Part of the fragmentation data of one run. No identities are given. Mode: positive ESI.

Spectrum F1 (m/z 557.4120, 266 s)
peak_list <- data.frame(m_z = c(161.0792, 200.1090, 211.1128, 270.1900, 271.1888, 272.2006, 273.2140, 284.2040, 285.2107, 286.1911, 287.1921, 288.1976, 289.1984, 292.1706, 479.1244),
  i = c(4, 6, 4, 100, 33, 27, 10, 27, 8, 21, 7, 30, 6, 4, 4))

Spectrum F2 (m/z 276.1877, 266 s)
peak_list <- data.frame(m_z = c(146.0640, 147.0691, 148.0771, 159.0706, 160.0728, 161.0761, 172.0778, 173.0821, 174.0856, 175.0657, 188.0733, 273.2080, 274.1939),
  i = c(5, 11, 4, 16, 25, 7, 9, 13, 7, 75, 15, 99, 100))

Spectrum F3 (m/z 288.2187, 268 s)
peak_list <- data.frame(m_z = c(130.0732, 133.0584, 144.0519, 146.0661, 147.0739, 148.0770, 158.0637, 159.0713, 160.0759, 162.0595, 172.0771, 173.0839, 175.0659, 176.0719, 184.0796, 186.0687, 187.0690, 188.0737, 198.0910, 212.1115, 270.1838, 286.1874),
  i = c(5, 5, 6, 10, 13, 6, 12, 100, 16, 27, 23, 6, 87, 29, 7, 21, 7, 10, 7, 6, 15, 53))

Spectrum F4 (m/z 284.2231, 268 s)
peak_list <- data.frame(m_z = c(130.0682, 143.0781, 144.0481, 146.0658, 147.0704, 158.0650, 159.0721, 160.0820, 168.0786, 172.0833, 173.0815, 174.0636, 175.0672, 177.0542, 183.0772, 184.0801, 185.0867, 186.0629, 187.0642, 188.0723, 189.0869, 194.1042, 196.0761, 198.0923, 201.1201, 212.0956, 216.1062, 226.1628, 227.1320, 231.9219, 282.1844),
  i = c(6, 11, 9, 16, 26, 21, 100, 12, 7, 19, 6, 6, 44, 6, 7, 28, 6, 81, 7, 21, 9, 6, 5, 42, 10, 7, 7, 5, 7, 7, 6))

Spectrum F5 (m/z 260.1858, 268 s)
peak_list <- data.frame(m_z = c(146.9622, 147.0736, 148.0692, 159.0673, 167.0637, 173.0903, 175.0680, 176.0802, 186.0577, 188.0762, 219.0680, 258.1523),
  i = c(9, 37, 7, 11, 7, 6, 100, 13, 27, 16, 8, 10))

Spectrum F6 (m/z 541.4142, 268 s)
peak_list <- data.frame(m_z = c(270.1891, 271.1933, 272.2068, 273.2074),
  i = c(29, 4, 100, 11))

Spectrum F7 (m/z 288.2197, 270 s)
peak_list <- data.frame(m_z = c(146.0639, 147.0722, 158.0639, 159.0715, 160.0744, 162.0588, 172.0813, 173.0861, 175.0662, 176.0685, 186.0891, 187.0916, 188.0741, 214.1200, 286.1884),
  i = c(5, 10, 11, 100, 11, 21, 16, 5, 51, 7, 19, 5, 15, 4, 20))

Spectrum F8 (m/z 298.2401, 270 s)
peak_list <- data.frame(m_z = c(158.0616, 159.0712, 160.0776, 172.0796, 173.0876, 175.0653, 184.0815, 185.0885, 186.0948, 198.0963, 199.1032, 210.0872, 211.0945, 296.2049),
  i = c(4, 94, 16, 100, 18, 11, 7, 5, 7, 12, 8, 5, 5, 20))

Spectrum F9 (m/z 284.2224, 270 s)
peak_list <- data.frame(m_z = c(116.0591, 132.0309, 144.0483, 145.0502, 146.0655, 147.0704, 148.0384, 158.0606, 159.0715, 160.0345, 168.0871, 172.0807, 173.0821, 174.0588, 175.0682, 176.0720, 184.0794, 185.0887, 186.0615, 187.0537, 188.0736, 196.0720, 198.0926, 199.0451, 199.0973, 200.0731, 201.0842, 202.0879, 214.0871, 216.1226, 230.1128, 268.1688),
  i = c(8, 6, 7, 8, 48, 15, 10, 13, 100, 7, 9, 18, 13, 38, 92, 10, 45, 24, 95, 16, 24, 8, 21, 9, 20, 7, 17, 13, 9, 5, 24, 14))

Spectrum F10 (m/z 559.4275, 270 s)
peak_list <- data.frame(m_z = c(107.9718, 162.0597, 178.1418, 214.1338, 270.1901, 271.1935, 272.2032, 273.2165, 274.1815, 286.1929, 288.2030, 289.2071, 292.1656, 298.2202, 328.1525, 334.1495, 425.1887),
  i = c(6, 7, 9, 10, 55, 22, 100, 20, 5, 12, 53, 19, 5, 15, 7, 6, 5))

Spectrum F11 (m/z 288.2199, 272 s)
peak_list <- data.frame(m_z = c(146.0651, 147.0710, 158.0644, 159.0722, 160.0748, 162.0590, 172.0794, 173.0845, 175.0668, 176.0733, 186.0919, 188.0748, 200.1033, 270.1869, 286.1876),
  i = c(8, 10, 8, 100, 7, 19, 23, 7, 49, 9, 21, 12, 4, 5, 19))

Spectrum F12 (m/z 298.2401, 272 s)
peak_list <- data.frame(m_z = c(145.0553, 158.0651, 159.0711, 160.0771, 172.0793, 173.0874, 184.0791, 185.0860, 186.0921, 198.0891, 199.1017, 210.0893, 212.1119, 296.2067),
  i = c(5, 5, 91, 12, 100, 18, 9, 7, 6, 6, 5, 7, 4, 16))

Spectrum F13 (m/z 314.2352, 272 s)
peak_list <- data.frame(m_z = c(117.0569, 146.0596, 148.8693, 154.0703, 158.0640, 159.0725, 160.0770, 161.0727, 162.0555, 168.0840, 172.0838, 174.0673, 175.0619, 176.0818, 184.0802, 185.0825, 186.0931, 188.0746, 196.0847, 197.0855, 198.0977, 199.1080, 200.1010, 201.0750, 202.0887, 209.0894, 210.0995, 212.1089, 230.1237, 244.1553, 258.2373, 278.2047, 280.2071, 284.2120, 296.2083, 298.2217),
  i = c(10, 11, 11, 12, 16, 100, 11, 8, 17, 9, 26, 16, 16, 17, 75, 22, 24, 25, 9, 9, 28, 8, 9, 9, 18, 9, 10, 7, 14, 8, 8, 8, 9, 8, 15, 9))

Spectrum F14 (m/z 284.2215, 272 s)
peak_list <- data.frame(m_z = c(116.0522, 132.0531, 145.0521, 146.0645, 147.0724, 154.0703, 159.0715, 161.0583, 162.0576, 172.0798, 173.0952, 174.0528, 175.0662, 176.0731, 184.0760, 185.0846, 186.0620, 187.0616, 188.0768, 198.0944, 199.0644, 200.0742, 202.0896, 215.0862, 216.1063, 229.0961),
  i = c(4, 7, 6, 31, 13, 5, 55, 4, 8, 26, 5, 22, 100, 11, 5, 10, 41, 4, 38, 14, 5, 20, 7, 4, 8, 4))

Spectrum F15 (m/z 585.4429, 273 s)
peak_list <- data.frame(m_z = c(159.0952, 172.0688, 263.1155, 284.2120, 288.1997, 289.2019, 296.2053, 298.2203, 299.2270),
  i = c(5, 8, 4, 4, 47, 9, 13, 100, 14))

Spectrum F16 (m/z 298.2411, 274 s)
peak_list <- data.frame(m_z = c(158.0670, 159.0725, 160.0756, 172.0806, 173.0865, 184.0790, 186.0949, 198.0965, 199.1019, 210.0989, 296.2053),
  i = c(6, 100, 13, 58, 14, 10, 7, 9, 4, 4, 11))

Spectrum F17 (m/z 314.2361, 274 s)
peak_list <- data.frame(m_z = c(130.0681, 132.0457, 137.0734, 144.0481, 146.0631, 158.0634, 159.0687, 160.0775, 162.0566, 164.0700, 172.0757, 173.0835, 174.0564, 175.0639, 176.0751, 177.0775, 182.1024, 183.0717, 184.0777, 185.0874, 186.0904, 188.0772, 198.0983, 202.0925, 210.0886, 211.1047, 212.1080, 216.1024, 224.1105, 226.1339, 230.1198, 256.1312, 263.0946, 270.1723, 296.1980, 312.1953),
  i = c(11, 6, 8, 6, 8, 11, 100, 17, 14, 7, 56, 31, 13, 32, 20, 7, 11, 16, 46, 20, 15, 28, 14, 13, 14, 10, 14, 14, 10, 11, 20, 7, 7, 9, 28, 11))

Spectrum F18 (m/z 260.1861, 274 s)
peak_list <- data.frame(m_z = c(104.0537, 120.0480, 132.0530, 135.0658, 146.0580, 147.0765, 148.0770, 159.0744, 172.0770, 175.0653, 176.0844, 186.0608, 187.0994, 188.0742, 189.0751, 200.0728, 201.0839, 258.1524),
  i = c(10, 8, 6, 7, 9, 37, 8, 10, 8, 100, 7, 24, 8, 26, 16, 8, 6, 29))

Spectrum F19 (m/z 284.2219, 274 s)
peak_list <- data.frame(m_z = c(130.0851, 146.0629, 147.0733, 158.0639, 159.0715, 172.0830, 174.0582, 175.0655, 184.0789, 185.0843, 186.0594, 187.0606, 188.0726, 198.1005, 200.0694),
  i = c(4, 17, 6, 7, 20, 14, 10, 100, 25, 6, 68, 6, 11, 11, 7))

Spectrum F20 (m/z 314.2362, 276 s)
peak_list <- data.frame(m_z = c(105.9544, 115.0653, 129.0617, 132.0486, 144.0538, 146.0655, 147.0702, 158.0632, 159.0723, 160.0747, 162.0626, 172.0800, 173.0827, 174.0557, 175.0671, 176.0696, 177.0795, 183.0671, 184.0792, 185.0825, 186.0969, 187.0999, 188.0732, 189.0811, 197.0816, 198.0957, 199.0969, 202.0906, 209.0891, 211.1033, 212.1093, 216.1060, 224.1093, 226.1242, 279.1939, 296.2067),
  i = c(7, 7, 7, 8, 9, 14, 10, 39, 100, 35, 15, 82, 22, 14, 78, 11, 6, 19, 55, 12, 28, 6, 33, 8, 26, 29, 11, 16, 9, 6, 19, 15, 21, 16, 7, 15))

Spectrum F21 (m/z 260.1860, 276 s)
peak_list <- data.frame(m_z = c(120.0439, 146.0621, 147.0685, 158.0595, 162.0512, 175.0674, 176.0677, 177.0711, 186.0609, 188.0701, 189.0740, 190.0843, 258.1469),
  i = c(4, 8, 11, 7, 5, 100, 7, 7, 10, 32, 12, 5, 12))

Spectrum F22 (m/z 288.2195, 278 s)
peak_list <- data.frame(m_z = c(146.0616, 147.0712, 159.0696, 162.0587, 175.0672, 176.0686, 186.0589, 188.0734, 189.0794, 200.0766, 286.1887),
  i = c(13, 14, 10, 4, 100, 11, 36, 21, 7, 5, 50))

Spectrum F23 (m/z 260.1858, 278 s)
peak_list <- data.frame(m_z = c(129.0740, 146.0635, 147.0671, 159.0628, 172.0769, 175.0640, 176.0760, 177.0626, 185.9992, 186.0618, 187.0869, 188.0725, 189.0879, 201.0838, 258.1857),
  i = c(17, 51, 25, 17, 27, 100, 20, 12, 7, 30, 18, 24, 29, 10, 11))

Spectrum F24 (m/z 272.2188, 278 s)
peak_list <- data.frame(m_z = c(146.0670, 159.0695, 160.0774, 168.0867, 172.0789, 173.0861, 174.0979, 175.0665, 176.0716, 184.0788, 185.0814, 186.0594, 188.0769, 189.0838, 193.0664, 200.1009, 270.1852),
  i = c(13, 100, 8, 9, 26, 11, 7, 39, 6, 75, 34, 22, 27, 10, 8, 9, 59))

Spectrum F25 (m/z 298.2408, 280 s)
peak_list <- data.frame(m_z = c(158.0632, 159.0720, 160.0760, 172.0800, 173.0857, 184.0772, 186.0927, 198.0955, 210.0935, 296.2054),
  i = c(4, 100, 14, 77, 19, 14, 6, 7, 5, 17))

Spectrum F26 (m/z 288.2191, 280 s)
peak_list <- data.frame(m_z = c(146.0640, 147.0703, 159.0722, 172.0789, 174.0606, 175.0670, 176.0708, 186.0596, 187.0624, 188.0740, 189.0800, 200.0800, 202.0903, 286.1870),
  i = c(9, 16, 8, 6, 6, 100, 16, 39, 6, 32, 9, 6, 11, 75))

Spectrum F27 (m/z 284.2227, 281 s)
peak_list <- data.frame(m_z = c(132.0874, 146.0645, 147.0734, 159.0692, 168.0821, 172.0784, 173.0869, 174.0569, 175.0676, 184.0795, 185.0860, 186.0605, 187.0628, 188.0724, 198.0975, 200.0763, 202.0899),
  i = c(5, 16, 6, 23, 6, 13, 7, 6, 57, 39, 14, 100, 8, 16, 5, 16, 23))

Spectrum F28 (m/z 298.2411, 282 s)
peak_list <- data.frame(m_z = c(159.0724, 160.0745, 172.0802, 173.0863, 184.0784, 185.0875, 186.0954, 198.0956, 296.2058),
  i = c(100, 11, 97, 23, 11, 6, 6, 9, 8))

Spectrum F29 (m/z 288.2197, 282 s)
peak_list <- data.frame(m_z = c(146.0642, 147.0724, 175.0677, 176.0713, 186.0598, 188.0749, 189.0825, 202.0899, 286.1908),
  i = c(7, 14, 100, 14, 12, 21, 7, 5, 24))

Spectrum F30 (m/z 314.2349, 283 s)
peak_list <- data.frame(m_z = c(120.0482, 146.0582, 158.0647, 159.0726, 160.0768, 162.0559, 168.0834, 171.0754, 172.0801, 173.0791, 174.0627, 175.0643, 176.0743, 180.0699, 183.0791, 184.0797, 185.0899, 186.0874, 188.0729, 196.0830, 198.0962, 199.0964, 202.0912, 210.0989, 212.1161, 213.1161, 216.1125, 221.1110, 224.1164, 230.1149, 238.1222, 248.8694, 284.2123, 296.2125, 297.2091, 312.2191),
  i = c(11, 18, 16, 100, 19, 22, 6, 9, 48, 17, 15, 74, 21, 5, 7, 64, 16, 9, 30, 14, 25, 9, 13, 15, 11, 11, 9, 8, 7, 9, 7, 7, 5, 7, 14, 22))

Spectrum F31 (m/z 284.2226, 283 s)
peak_list <- data.frame(m_z = c(130.0757, 146.0626, 147.0706, 159.0723, 172.0782, 174.0561, 175.0660, 184.0790, 185.0862, 186.0602, 188.0761, 189.0817, 192.0606, 198.1001, 200.0724, 202.0908),
  i = c(4, 10, 10, 20, 19, 22, 76, 28, 11, 100, 36, 7, 6, 6, 11, 13))

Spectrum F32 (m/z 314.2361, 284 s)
peak_list <- data.frame(m_z = c(132.0458, 146.0632, 158.0639, 159.0712, 160.0800, 162.0561, 172.0791, 173.0809, 174.0591, 175.0660, 176.0724, 184.0795, 186.0893, 188.0735, 196.0785, 198.0986, 199.0995, 200.1105, 202.0860, 212.1116, 216.1074, 226.1247, 230.1178, 296.2039, 297.2139, 312.2257),
  i = c(8, 8, 21, 100, 12, 16, 66, 11, 12, 29, 7, 10, 7, 16, 8, 11, 6, 9, 7, 12, 7, 5, 5, 13, 7, 5))

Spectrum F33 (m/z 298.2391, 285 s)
peak_list <- data.frame(m_z = c(156.0866, 158.0633, 159.0726, 160.0775, 168.0849, 170.0680, 172.0795, 173.0852, 174.0555, 175.0660, 183.0701, 184.0802, 185.0853, 186.0916, 196.0810, 197.0882, 198.0895, 199.0961, 200.0960, 210.0979, 211.1011, 224.1103, 296.2050),
  i = c(4, 7, 100, 18, 5, 5, 93, 19, 9, 5, 18, 31, 8, 11, 8, 4, 15, 6, 4, 21, 10, 9, 85))

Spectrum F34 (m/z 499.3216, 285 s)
peak_list <- data.frame(m_z = c(85.0328, 183.1018, 211.1366, 212.1362, 269.1050, 289.1553, 329.1599, 330.1631, 353.2335, 354.2313, 357.1933, 385.1057, 402.1781),
  i = c(8, 19, 5, 5, 4, 6, 20, 12, 100, 12, 12, 7, 4))

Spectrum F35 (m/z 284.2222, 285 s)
peak_list <- data.frame(m_z = c(132.0458, 146.0630, 159.0720, 160.0766, 168.0856, 172.0784, 173.0821, 174.0592, 175.0663, 176.0744, 184.0777, 185.0888, 185.9473, 186.0602, 187.0650, 188.0749, 190.0935, 192.0602, 198.1008, 200.0806, 201.0690, 202.0866, 214.0909),
  i = c(4, 22, 30, 4, 9, 17, 4, 13, 64, 6, 49, 7, 5, 100, 20, 25, 4, 5, 7, 7, 5, 9, 10))

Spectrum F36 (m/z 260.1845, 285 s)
peak_list <- data.frame(m_z = c(130.0683, 138.0679, 146.0661, 147.0705, 159.0712, 175.0649, 176.0720, 184.0837, 188.0735, 189.0842, 202.0883, 258.1406),
  i = c(12, 16, 16, 87, 15, 100, 46, 17, 40, 21, 18, 13))

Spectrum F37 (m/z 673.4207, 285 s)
peak_list <- data.frame(m_z = c(135.1253, 153.1303, 161.1521, 171.1420, 211.1341, 212.1423, 245.0328, 286.1929, 315.1127, 333.1249, 357.1898, 381.2640, 382.2599, 383.2690, 399.2688, 499.0855, 503.2519, 505.2706, 509.2905, 513.9042, 527.3259, 528.3138, 530.3040),
  i = c(8, 9, 13, 11, 9, 10, 8, 8, 60, 25, 18, 100, 11, 12, 8, 7, 32, 6, 6, 8, 26, 15, 7))

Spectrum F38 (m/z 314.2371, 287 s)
peak_list <- data.frame(m_z = c(130.0708, 144.0472, 146.0612, 158.0638, 159.0719, 160.0780, 162.0583, 171.0744, 172.0806, 173.0842, 174.0595, 175.0683, 176.0744, 183.0711, 184.0800, 185.0855, 186.0938, 188.0734, 189.0764, 197.0844, 198.0977, 199.1049, 200.1101, 202.0900, 210.1005, 211.1019, 212.1098, 216.1059, 224.1067, 226.1239, 230.1237, 240.1421, 296.2045, 297.2172, 312.2335),
  i = c(6, 6, 12, 19, 100, 22, 17, 8, 52, 13, 14, 28, 13, 8, 18, 5, 14, 21, 6, 5, 17, 4, 5, 10, 6, 6, 8, 7, 7, 5, 5, 4, 10, 6, 13))

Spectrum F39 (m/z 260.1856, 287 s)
peak_list <- data.frame(m_z = c(105.0707, 144.0865, 146.0636, 147.0724, 161.0389, 175.0634, 176.0635, 186.0666, 187.0561, 188.0724, 189.0726, 198.0945, 201.0752, 202.0888, 210.2525),
  i = c(16, 21, 16, 37, 28, 100, 23, 12, 12, 46, 16, 26, 15, 14, 12))

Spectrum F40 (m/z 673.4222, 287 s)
peak_list <- data.frame(m_z = c(129.0598, 146.0288, 163.0593, 165.1006, 211.1423, 229.0866, 239.0924, 241.9295, 268.9586, 297.1221, 315.1039, 316.1031, 333.1366, 335.9814, 357.1953, 359.1879, 373.1660, 379.2489, 381.2675, 382.2722, 383.2691, 391.1587, 447.8000, 503.2538, 503.8639, 504.2576, 527.3210, 528.3363, 529.3503, 570.4191, 645.6729),
  i = c(10, 6, 7, 8, 23, 6, 10, 9, 8, 7, 45, 8, 8, 6, 7, 7, 8, 5, 100, 12, 7, 10, 7, 24, 4, 6, 23, 23, 7, 9, 10))

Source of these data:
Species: Pseudomonas aeruginosa
Instrument: microTOF LC
Study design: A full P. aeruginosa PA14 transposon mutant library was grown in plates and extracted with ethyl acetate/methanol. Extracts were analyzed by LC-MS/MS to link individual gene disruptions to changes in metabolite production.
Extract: ethyl acetate/methanol
Strain: PA14
Genotype: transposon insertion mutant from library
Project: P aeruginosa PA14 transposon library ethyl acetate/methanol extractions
